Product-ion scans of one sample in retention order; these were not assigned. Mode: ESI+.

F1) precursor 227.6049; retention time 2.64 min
Product m/z	height
205.091	1000
183.078	522
207.053	510
161.063	392
180.101	311
163.028	229
139.052	215
189.043	200
148.056	191
181.039	146

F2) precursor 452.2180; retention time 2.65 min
Product m/z	height
452.218	1000
393.208	557
394.212	100
395.215	25

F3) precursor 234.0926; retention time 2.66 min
Product m/z	height
234.093	1000
161.063	342
147.039	152
163.029	135
205.089	135
183.070	125
181.059	101
139.055	89
168.051	88
173.953	79

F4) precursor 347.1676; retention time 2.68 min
Product m/z	height
347.167	1000
345.149	226
215.140	45
120.080	39
162.056	24
284.087	23
242.093	22
345.214	22
148.070	21
210.079	21

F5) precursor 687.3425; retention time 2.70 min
Product m/z	height
687.345	1000
525.294	212
685.270	202
526.291	46
491.976	40
290.101	35
428.008	30
257.034	28
300.074	28
327.157	27

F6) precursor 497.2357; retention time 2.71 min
Product m/z	height
495.241	1000
497.237	688

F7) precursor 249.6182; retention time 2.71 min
Product m/z	height
227.104	1000
207.051	480
205.090	435
183.077	395
233.070	340
161.065	237
189.041	226
174.072	134
145.017	126
163.027	126

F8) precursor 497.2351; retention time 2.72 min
Product m/z	height
495.241	1000
497.236	855

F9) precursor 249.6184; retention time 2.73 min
Product m/z	height
227.103	1000
207.053	454
205.090	433
233.068	354
161.064	280
163.027	263
183.077	254
189.043	199
145.016	194
225.064	127

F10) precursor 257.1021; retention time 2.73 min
Product m/z	height
257.103	1000
147.037	803
182.057	284
249.038	216
235.093	215
160.046	165
138.036	141
205.014	141
204.070	130
183.073	112

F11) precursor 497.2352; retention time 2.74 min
Product m/z	height
495.240	1000
497.237	275
437.234	87

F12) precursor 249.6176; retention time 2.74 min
Product m/z	height
227.102	1000
205.089	428
207.052	407
183.077	345
233.069	240
163.028	235
161.064	186
189.042	150
225.062	129
145.015	127

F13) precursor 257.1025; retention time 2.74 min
Product m/z	height
257.102	1000
205.090	649
183.078	413
204.069	405
147.037	380
205.014	368
235.088	364
181.060	339
182.055	310
223.024	306

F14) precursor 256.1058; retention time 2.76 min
Product m/z	height
256.107	1000
205.091	188
147.039	123
161.063	121
183.076	120
139.053	85
196.083	77
182.062	71
227.101	71
174.072	67

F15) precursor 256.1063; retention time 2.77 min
Product m/z	height
256.104	1000
183.077	353
146.040	297
205.089	191
161.065	151
196.081	109
237.078	109
174.059	106
195.141	106
102.015	101

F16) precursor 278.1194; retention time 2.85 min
Product m/z	height
278.119	1000
227.103	239
181.066	218
196.083	208
161.063	201
147.037	188
235.095	178
183.079	152
205.082	145
159.048	140

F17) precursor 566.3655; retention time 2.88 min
Product m/z	height
564.359	1000
547.332	708
133.085	385
89.059	371
548.335	187
177.111	164
566.364	55
221.137	44
549.335	44
87.044	31

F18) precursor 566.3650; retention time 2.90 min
Product m/z	height
564.359	1000
547.332	719
133.085	362
89.060	346
548.336	170
177.111	159
566.365	56
293.143	50
221.137	44
549.338	35

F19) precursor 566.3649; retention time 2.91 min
Product m/z	height
564.358	1000
547.332	694
89.060	372
133.085	364
548.336	168
177.111	145
566.364	61
221.137	41
293.142	40
549.336	36

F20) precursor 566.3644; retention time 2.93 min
Product m/z	height
564.358	1000
547.331	700
133.085	403
89.060	351
548.336	173
177.111	147
221.138	50
566.362	48
549.336	44
134.089	31

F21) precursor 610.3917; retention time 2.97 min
Product m/z	height
608.386	1000
591.359	471
133.085	291
89.060	266
177.112	132
592.362	125
610.391	71
221.138	37
593.364	32

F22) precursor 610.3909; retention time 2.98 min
Product m/z	height
608.385	1000
591.359	476
133.085	296
89.060	281
592.361	133
177.111	124
610.390	68
593.364	35
221.137	33

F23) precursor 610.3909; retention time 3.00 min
Product m/z	height
608.385	1000
591.358	452
89.060	377
133.085	342
177.111	117
592.361	113
610.391	67
87.044	38
221.138	31

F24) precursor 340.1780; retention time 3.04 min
Product m/z	height
340.177	1000
338.173	61
338.675	20
337.671	18
89.059	14
166.089	12
133.084	10
316.162	10
144.076	7
278.104	6

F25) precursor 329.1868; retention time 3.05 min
Product m/z	height
89.059	1000
133.084	684
144.076	660
166.089	482
188.101	306
177.110	273
221.137	167
134.090	109
329.182	77
283.170	73

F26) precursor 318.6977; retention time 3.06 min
Product m/z	height
89.059	1000
133.086	963
177.112	407
124.080	237
102.067	234
155.098	222
80.055	190
146.093	106
221.136	100
111.072	65

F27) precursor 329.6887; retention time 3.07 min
Product m/z	height
89.060	1000
166.089	930
144.076	672
133.086	653
177.113	363
210.114	277
188.100	228
221.135	116
283.174	107
217.094	87

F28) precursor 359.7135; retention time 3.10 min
Product m/z	height
89.059	1000
133.085	634
166.088	523
188.101	502
144.077	448
177.110	346
207.053	243
233.066	242
351.202	234
251.080	227

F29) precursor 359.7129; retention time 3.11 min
Product m/z	height
89.060	1000
133.085	894
166.090	617
188.104	478
144.077	452
351.203	419
177.109	317
210.118	255
221.135	239
337.172	223

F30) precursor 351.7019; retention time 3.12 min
Product m/z	height
89.059	1000
166.089	615
144.077	604
133.085	565
177.110	303
188.103	244
210.114	177
221.135	159
90.063	109
175.097	75

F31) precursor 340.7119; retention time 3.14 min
Product m/z	height
133.085	1000
89.060	980
177.112	354
80.055	303
124.081	222
155.098	217
102.066	167
146.092	142
221.138	139
164.105	79

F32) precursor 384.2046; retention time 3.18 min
Product m/z	height
384.204	1000
89.060	72
133.085	61
381.697	53
166.088	40
188.103	40
144.076	38
177.110	38
382.198	25
210.115	12

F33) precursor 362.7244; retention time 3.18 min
Product m/z	height
89.059	1000
133.085	986
177.111	368
102.067	313
155.100	303
124.080	179
80.055	177
146.094	126
221.139	108
199.125	74

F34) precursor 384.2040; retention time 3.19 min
Product m/z	height
384.205	1000
89.058	82
133.085	80
144.075	55
166.088	50
188.100	42
382.202	35
381.697	35
177.110	33
232.130	27

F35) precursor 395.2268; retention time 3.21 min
Product m/z	height
89.060	1000
133.086	921
177.111	380
166.089	345
144.076	278
188.103	187
221.136	138
210.116	121
283.175	105
155.097	97

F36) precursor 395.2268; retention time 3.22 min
Product m/z	height
89.059	1000
133.085	829
177.112	481
166.089	387
188.103	317
144.076	315
210.115	214
155.098	141
221.138	127
199.123	122

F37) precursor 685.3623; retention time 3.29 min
Product m/z	height
685.363	1000
683.318	38
682.411	35
683.350	30
133.084	19
682.363	15
344.142	14
639.344	13
369.221	10
117.058	10

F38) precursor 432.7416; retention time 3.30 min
Product m/z	height
89.060	1000
133.085	466
103.037	366
188.102	358
424.732	349
177.115	332
239.120	301
424.231	233
195.093	219
254.135	210

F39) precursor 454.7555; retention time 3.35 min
Product m/z	height
89.061	1000
133.084	655
446.239	536
103.037	362
177.110	243
232.129	239
254.142	223
124.082	210
188.101	195
221.134	187

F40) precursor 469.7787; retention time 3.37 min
Product m/z	height
133.085	1000
89.060	968
188.102	687
461.265	584
461.765	509
177.112	362
210.115	357
254.142	357
221.136	331
232.129	294

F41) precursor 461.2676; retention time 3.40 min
Product m/z	height
89.060	1000
133.084	748
177.113	635
188.106	404
221.135	385
232.128	375
166.089	285
210.115	267
155.098	229
87.046	204

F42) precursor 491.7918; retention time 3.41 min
Product m/z	height
133.085	1000
89.059	900
483.278	448
177.111	431
483.781	337
232.128	326
188.104	315
166.088	222
210.116	196
144.076	166

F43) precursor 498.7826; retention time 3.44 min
Product m/z	height
133.087	1000
89.059	825
232.128	453
177.112	403
199.125	325
490.268	312
166.088	297
103.037	274
498.784	237
87.045	209

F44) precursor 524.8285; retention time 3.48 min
Product m/z	height
133.085	1000
89.059	969
523.273	839
177.110	459
221.137	246
166.092	167
254.143	135
210.114	122
232.131	118
144.076	109

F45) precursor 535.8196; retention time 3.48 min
Product m/z	height
133.084	1000
527.304	878
89.060	625
177.112	600
527.808	550
254.144	366
188.103	353
210.114	309
221.139	265
232.129	241

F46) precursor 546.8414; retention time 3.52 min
Product m/z	height
133.086	1000
89.059	781
545.289	445
177.112	419
221.139	268
188.102	188
210.117	176
232.127	166
166.091	129
199.124	116

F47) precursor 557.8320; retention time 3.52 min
Product m/z	height
89.060	1000
133.085	886
549.321	807
557.833	674
177.111	467
549.822	389
254.142	246
232.128	203
221.140	200
134.089	175

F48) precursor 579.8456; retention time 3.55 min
Product m/z	height
133.085	1000
579.845	938
571.333	766
177.112	707
89.059	559
276.154	404
188.102	354
571.836	336
210.116	280
577.373	258

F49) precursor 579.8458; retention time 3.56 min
Product m/z	height
133.086	1000
89.059	993
579.841	929
571.334	738
177.112	535
571.835	399
166.089	353
188.102	328
568.860	209
276.155	201

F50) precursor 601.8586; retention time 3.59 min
Product m/z	height
601.858	1000
133.085	878
593.345	649
89.060	532
593.850	363
590.873	204
591.364	196
177.110	191
210.119	190
188.102	158

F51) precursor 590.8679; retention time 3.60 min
Product m/z	height
133.086	1000
89.060	914
177.112	535
589.313	366
221.138	294
232.129	208
188.102	205
590.864	176
210.117	155
254.143	154

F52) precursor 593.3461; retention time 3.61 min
Product m/z	height
133.085	1000
89.060	896
177.111	647
221.137	351
593.344	228
210.114	213
188.100	182
144.074	166
166.089	157
232.128	146

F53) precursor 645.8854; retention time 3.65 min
Product m/z	height
645.888	1000
133.086	396
89.059	346
637.374	333
643.406	312
177.112	299
643.911	180
634.893	146
166.091	125
144.079	102

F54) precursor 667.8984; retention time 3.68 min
Product m/z	height
667.899	1000
89.059	686
133.086	430
665.426	325
177.110	294
665.921	275
659.385	244
144.076	196
659.889	190
657.415	151

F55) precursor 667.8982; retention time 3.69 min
Product m/z	height
667.899	1000
133.085	707
89.060	603
177.112	554
665.429	435
659.390	352
221.138	321
659.884	267
665.917	231
87.042	177

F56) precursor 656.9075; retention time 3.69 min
Product m/z	height
133.085	1000
89.060	938
177.111	450
655.352	284
221.137	258
265.165	186
131.069	167
656.914	160
175.097	133
87.045	132

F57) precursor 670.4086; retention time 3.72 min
Product m/z	height
133.086	1000
89.060	719
177.112	438
199.122	209
243.150	193
221.135	187
667.900	162
668.392	116
134.089	108
265.163	99

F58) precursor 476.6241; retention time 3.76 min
Product m/z	height
133.085	1000
89.059	847
177.112	606
155.099	465
102.067	285
124.081	253
80.055	226
146.092	222
221.136	132
199.128	85

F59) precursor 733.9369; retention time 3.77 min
Product m/z	height
133.085	1000
733.936	945
89.060	907
731.455	485
731.973	441
177.112	379
144.075	264
725.418	245
725.927	196
726.431	183

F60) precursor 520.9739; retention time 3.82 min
Product m/z	height
133.085	1000
89.060	738
177.112	703
519.277	644
155.098	372
124.080	293
146.094	266
102.068	196
221.137	179
199.125	173

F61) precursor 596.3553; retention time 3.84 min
Product m/z	height
345.178	1000
344.171	940
470.264	767
593.331	758
343.166	545
596.350	430
594.335	312
471.269	200
346.182	181
285.160	180

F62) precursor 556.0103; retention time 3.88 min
Product m/z	height
89.060	1000
133.085	977
177.111	585
188.101	328
215.126	268
102.067	199
221.137	195
144.076	194
166.091	159
232.126	135

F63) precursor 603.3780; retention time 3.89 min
Product m/z	height
215.127	1000
259.153	172
567.337	154
603.382	150
585.348	137
303.182	121
216.132	95
89.059	79
177.111	69
133.085	61

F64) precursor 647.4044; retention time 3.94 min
Product m/z	height
215.126	1000
259.154	199
647.405	185
89.060	137
133.086	132
629.375	101
303.180	94
611.365	93
216.129	82
197.120	69

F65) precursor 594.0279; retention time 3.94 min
Product m/z	height
133.085	1000
177.112	826
89.059	746
221.136	240
155.099	226
343.163	197
87.042	192
124.079	189
243.152	185
146.093	149

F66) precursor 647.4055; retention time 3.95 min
Product m/z	height
215.128	1000
216.131	278
647.400	231
133.085	222
259.154	185
89.057	157
629.379	133
197.115	131
303.180	108
611.367	103

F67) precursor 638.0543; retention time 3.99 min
Product m/z	height
133.085	1000
177.111	569
387.190	508
89.060	411
221.136	349
155.100	292
299.139	252
243.152	220
466.231	194
511.263	188

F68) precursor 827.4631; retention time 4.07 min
Product m/z	height
827.460	1000
215.127	99
823.512	82
133.085	35
355.257	34
824.502	34
216.133	28
170.103	26
788.489	20
149.100	19

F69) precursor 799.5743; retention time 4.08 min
Product m/z	height
373.273	1000
355.264	698
374.275	246
797.426	181
356.266	96
391.281	77
199.146	64
375.278	62
213.165	48
227.179	39

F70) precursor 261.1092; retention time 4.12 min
Product m/z	height
261.111	1000
214.218	187
221.115	139
250.048	104
195.081	101
98.977	89
174.014	79
202.866	73
242.215	66
243.160	66

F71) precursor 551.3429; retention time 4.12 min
Product m/z	height
199.132	1000
200.137	216
548.314	198
549.322	139
89.059	90
109.099	82
177.110	81
243.158	75
119.086	65
221.144	56

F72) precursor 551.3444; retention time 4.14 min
Product m/z	height
199.132	1000
200.133	103
133.083	101
549.341	99
331.206	81
548.302	77
89.059	71
549.303	67
549.374	67
181.113	62

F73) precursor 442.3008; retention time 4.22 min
Product m/z	height
143.105	1000
425.275	227
442.299	115
133.085	83
89.062	61
144.107	61
222.152	40
275.175	40
426.264	40
205.137	37

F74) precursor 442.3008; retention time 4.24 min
Product m/z	height
143.106	1000
425.268	220
442.295	182
89.059	149
144.112	128
133.084	77
135.113	53
99.078	50
159.115	49
319.207	48

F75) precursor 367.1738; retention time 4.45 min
Product m/z	height
225.146	1000
307.156	774
107.088	758
124.075	580
341.120	564
349.064	548
261.102	516
364.698	452
131.068	435
166.129	435

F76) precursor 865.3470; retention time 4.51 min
Product m/z	height
865.349	1000
861.388	127
862.407	121
430.124	109
237.073	84
343.168	84
383.271	81
863.471	81
409.228	79
488.247	73

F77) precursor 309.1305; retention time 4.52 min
Product m/z	height
309.128	1000
307.213	113
95.088	78
151.101	76
231.067	69
249.108	67
105.071	62
171.122	62
273.063	60
141.014	58

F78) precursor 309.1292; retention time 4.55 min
Product m/z	height
309.134	1000
110.073	116
249.109	105
237.156	94
249.140	91
262.122	91
178.075	88
79.051	86
216.031	86
230.142	83

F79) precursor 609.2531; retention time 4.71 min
Product m/z	height
609.248	1000
607.333	257
177.109	209
607.362	206
549.232	198
606.825	192
225.182	144
467.272	138
291.187	136
336.188	119

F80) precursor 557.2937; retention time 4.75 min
Product m/z	height
557.292	1000
555.260	300
175.135	236
519.319	169
555.328	127
538.273	124
155.112	109
395.165	109
254.136	107
143.111	102

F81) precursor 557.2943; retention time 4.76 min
Product m/z	height
557.292	1000
89.054	176
555.261	136
541.415	133
171.134	127
203.147	120
309.211	117
137.101	114
315.147	108
159.117	105

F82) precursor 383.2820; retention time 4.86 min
Product m/z	height
171.137	1000
172.140	133
365.255	92

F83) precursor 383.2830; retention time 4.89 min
Product m/z	height
171.137	1000
172.140	142
365.253	101

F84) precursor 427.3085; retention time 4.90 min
Product m/z	height
171.137	1000
172.141	130
409.280	129
410.283	43

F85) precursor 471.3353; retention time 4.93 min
Product m/z	height
171.137	1000
453.306	156
172.141	109
454.308	45
133.085	33

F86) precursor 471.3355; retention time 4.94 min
Product m/z	height
171.137	1000
453.306	145
172.141	98
454.309	42

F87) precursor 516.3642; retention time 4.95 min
Product m/z	height
171.137	1000
514.358	208
497.332	169
172.141	109
498.335	44
133.085	38
89.059	36

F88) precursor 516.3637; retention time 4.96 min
Product m/z	height
171.137	1000
514.359	308
497.332	238
172.141	118
498.335	64
133.085	48
89.059	36

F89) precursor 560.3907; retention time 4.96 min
Product m/z	height
171.137	1000
558.385	346
541.358	169
172.140	114
133.085	54
89.060	52
542.360	44

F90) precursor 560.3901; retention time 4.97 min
Product m/z	height
171.137	1000
558.385	457
541.358	221
172.140	118
542.362	61
133.085	55
89.060	47

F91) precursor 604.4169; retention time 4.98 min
Product m/z	height
171.137	1000
602.411	474
585.384	147
172.140	120
89.060	65
133.085	52
586.389	49
604.416	38

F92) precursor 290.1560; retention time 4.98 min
Product m/z	height
290.155	1000
171.136	233
277.094	138
207.054	110
205.089	102
174.073	92
251.081	79
152.060	77
163.029	76
189.044	58

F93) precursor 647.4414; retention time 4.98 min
Product m/z	height
171.137	1000
647.441	248
629.410	168
172.141	96
133.085	63
630.416	57
89.060	53

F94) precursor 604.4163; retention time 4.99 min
Product m/z	height
171.137	1000
602.412	454
585.384	147
172.141	111
133.085	63
89.060	51
586.388	43

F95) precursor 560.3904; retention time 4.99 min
Product m/z	height
171.137	1000
558.384	347
541.358	159
172.140	115
133.086	52
89.060	49
542.362	42

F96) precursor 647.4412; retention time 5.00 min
Product m/z	height
171.137	1000
647.441	178
172.141	110
629.412	108
89.059	66
133.085	65
630.415	45

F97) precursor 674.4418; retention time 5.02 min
Product m/z	height
171.137	1000
172.140	113
133.085	94
89.060	76
177.111	45
674.442	45
303.216	34

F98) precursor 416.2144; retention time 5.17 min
Product m/z	height
119.085	1000
135.080	143
120.089	141
391.140	52
117.067	41
175.149	41
133.069	40
151.074	38
129.052	37
107.081	31

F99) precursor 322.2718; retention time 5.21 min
Product m/z	height
322.270	1000
263.163	530
261.222	456
81.069	369
243.162	329
277.142	275
163.144	262
155.026	255
159.118	255
257.231	235

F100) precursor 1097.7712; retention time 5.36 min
Product m/z	height
357.278	1000
358.282	265
785.595	252
786.598	139
339.267	71
375.288	62
787.604	41
359.282	34
215.178	30

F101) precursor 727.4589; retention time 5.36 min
Product m/z	height
415.281	1000
416.282	363
433.290	253
323.259	207
725.344	127
357.275	83
339.256	70
434.295	62
724.322	54
724.446	49

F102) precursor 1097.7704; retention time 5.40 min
Product m/z	height
357.278	1000
785.593	426
358.282	250
786.597	223
375.286	82
787.600	50
339.269	47
622.030	35
376.293	32
359.285	31

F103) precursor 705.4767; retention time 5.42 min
Product m/z	height
357.279	1000
373.272	408
355.262	371
358.281	215
225.163	125
375.289	118
337.248	116
356.265	100
247.168	91
374.277	86

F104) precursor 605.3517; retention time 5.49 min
Product m/z	height
605.352	1000
171.137	120
227.202	112
602.414	68
602.367	67
457.798	59
262.162	48
501.222	48
170.104	44
525.313	41

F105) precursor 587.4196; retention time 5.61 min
Product m/z	height
199.169	1000
569.389	198
587.420	152
200.172	120
570.391	58
133.086	51
89.060	44

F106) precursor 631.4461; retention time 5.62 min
Product m/z	height
199.168	1000
200.172	125
631.448	116
613.417	109
133.085	51
89.059	49
614.418	32

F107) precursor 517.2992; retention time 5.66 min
Product m/z	height
517.298	1000
184.074	132
199.169	50
459.288	39
449.167	37
460.297	24
227.198	21
133.096	19
200.171	18
454.166	18

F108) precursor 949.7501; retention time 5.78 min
Product m/z	height
457.369	1000
458.369	271
439.355	241
949.757	202
263.206	164
421.351	148
149.130	120
171.135	114
217.155	89
147.117	88

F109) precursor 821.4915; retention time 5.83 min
Product m/z	height
821.493	1000
171.136	119
817.528	98
818.469	79
477.275	73
476.286	68
173.133	67
279.209	66
819.508	65
700.365	63

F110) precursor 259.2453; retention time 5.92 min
Product m/z	height
230.247	1000
240.234	550
259.246	529
231.253	194
241.240	114
212.239	106
85.100	52
126.127	45
143.187	36
242.235	36

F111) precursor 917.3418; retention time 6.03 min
Product m/z	height
577.134	1000
578.136	362
149.022	159
579.135	122
193.048	117
385.091	85
913.429	68
189.127	47
411.110	44
219.169	42

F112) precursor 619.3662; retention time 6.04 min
Product m/z	height
619.365	1000
540.006	737
393.969	309
245.935	299
475.994	278
477.991	272
331.954	270
287.946	268
455.987	250
558.017	249

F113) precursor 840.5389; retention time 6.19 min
Product m/z	height
840.539	1000
837.505	54
838.005	48
838.510	33
227.200	29
639.357	27
228.203	25
133.085	17
836.590	15
89.060	13

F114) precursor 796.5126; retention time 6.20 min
Product m/z	height
796.512	1000
793.477	34
793.978	32
595.329	30
227.199	22
133.085	21
792.559	17
794.481	14
228.203	14
89.060	13

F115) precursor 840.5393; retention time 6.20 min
Product m/z	height
840.539	1000
227.200	34
639.356	23
228.203	18
837.503	17
836.585	15
838.007	14

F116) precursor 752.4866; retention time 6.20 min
Product m/z	height
752.486	1000
133.085	31
551.304	31
749.454	30
749.955	27
89.060	24
227.199	18
291.232	15
221.137	14
177.111	14

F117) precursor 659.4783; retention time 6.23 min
Product m/z	height
227.200	1000
659.479	142
228.203	137
133.086	89
641.449	87
89.060	63
177.112	38
642.452	31

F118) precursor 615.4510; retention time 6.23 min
Product m/z	height
227.200	1000
228.203	168
615.451	126
597.422	110
89.060	67
133.086	66
598.424	38
177.111	36

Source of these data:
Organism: Homo sapiens
MS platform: maXis impact HD
Method: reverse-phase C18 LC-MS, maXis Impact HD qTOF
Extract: 90% ethanol-water
Material: stool (fecal swab)
Dataset: American Gut Phase 1 - Metabolomics
